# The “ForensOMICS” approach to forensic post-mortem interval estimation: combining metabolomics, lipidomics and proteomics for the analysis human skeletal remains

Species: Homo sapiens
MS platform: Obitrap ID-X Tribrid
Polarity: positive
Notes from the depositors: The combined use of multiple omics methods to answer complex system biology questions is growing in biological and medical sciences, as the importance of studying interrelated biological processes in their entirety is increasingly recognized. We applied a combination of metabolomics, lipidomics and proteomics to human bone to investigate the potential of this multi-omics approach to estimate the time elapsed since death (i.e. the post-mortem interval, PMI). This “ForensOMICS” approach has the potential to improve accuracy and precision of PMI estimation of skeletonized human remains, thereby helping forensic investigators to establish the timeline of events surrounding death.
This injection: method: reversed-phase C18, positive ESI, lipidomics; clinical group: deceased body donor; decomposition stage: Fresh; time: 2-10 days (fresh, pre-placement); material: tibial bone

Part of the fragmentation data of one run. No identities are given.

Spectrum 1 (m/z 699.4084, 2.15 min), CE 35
108.0670=29
120.0216=29
142.1387=32
227.2024=33
246.0100=29
254.1529=34
287.9712=32
299.7626=31
328.2032=32
346.2235=28
398.1346=31
443.9995=32
609.8550=34
699.4142=1000

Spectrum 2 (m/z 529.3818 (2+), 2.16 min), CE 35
126.2419=64
132.2188=59
133.0859=216
144.6480=62
146.8254=79
168.4191=66
173.4579=1000
173.4673=245
197.3573=66
208.4250=100
215.7939=69
227.4629=74
255.1318=76
261.6988=65
307.0621=88
512.3884=133
549.8753=80
678.5682=95

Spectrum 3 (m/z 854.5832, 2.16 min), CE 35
94.0031=142
100.0125=162
102.9347=178
112.0691=210
133.0859=413
149.9039=297
151.8217=233
153.0980=243
177.1120=417
201.9019=276
247.2056=337
348.3461=305
479.2178=359
667.3790=370
854.5743=1000

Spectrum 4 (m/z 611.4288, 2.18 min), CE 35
81.8912=41
85.8897=42
105.9514=47
229.2580=40
232.2538=43
243.9756=48
317.2089=1000
335.2878=42
349.0732=41
431.6670=44
529.8547=41

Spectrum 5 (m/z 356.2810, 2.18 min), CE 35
74.0600=1000
78.0034=268
81.0701=349
95.0854=320
125.9877=355
196.0553=285
227.1274=434
241.7719=429

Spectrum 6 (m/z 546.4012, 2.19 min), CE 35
89.0597=792
105.0906=339
121.0648=612
133.0859=1000
163.0342=312
165.0908=550
184.0734=767
247.2057=430
291.2321=706
403.2346=573
529.3728=914
546.4045=769

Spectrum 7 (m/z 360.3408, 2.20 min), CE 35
76.0469=93
99.0593=80
101.1028=82
151.8967=88
203.0467=266
257.0219=88
259.1096=258
281.9727=95
319.2118=206
324.3630=391
360.3399=1000

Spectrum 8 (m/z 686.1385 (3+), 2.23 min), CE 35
173.4590=1000
177.1120=172
181.9514=91
203.4178=117
207.1339=112
218.2608=102
220.3999=102
221.1393=143
223.7947=121
227.3326=98
241.2158=157
353.0559=114
375.3138=113
438.2412=138
1742.3917=134
1963.5686=145
1969.6449=149

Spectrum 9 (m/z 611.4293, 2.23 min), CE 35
135.0311=48
262.7344=63
317.2089=1000
478.3416=57

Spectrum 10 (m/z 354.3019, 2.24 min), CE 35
99.8623=274
109.9349=303
116.9879=259
121.0647=530
165.0910=482
184.9781=284
227.1282=1000
317.1325=281

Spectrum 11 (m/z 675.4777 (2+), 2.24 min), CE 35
133.0857=676
173.4564=1000
173.4659=718
189.9987=231
201.7277=229
208.9477=234
285.2783=230
300.8412=243
310.5745=218
384.2497=262
386.6292=264
439.2362=245
467.8957=229
583.0648=371
634.4993=229
675.4686=317
936.3651=221
1248.6031=307

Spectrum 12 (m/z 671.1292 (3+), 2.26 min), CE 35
160.6559=61
171.1740=74
173.4608=1000
177.1123=226
184.5699=68
243.7247=70
324.2603=85
346.3098=85
348.0081=96
647.6664=88
825.6572=89
922.1322=79
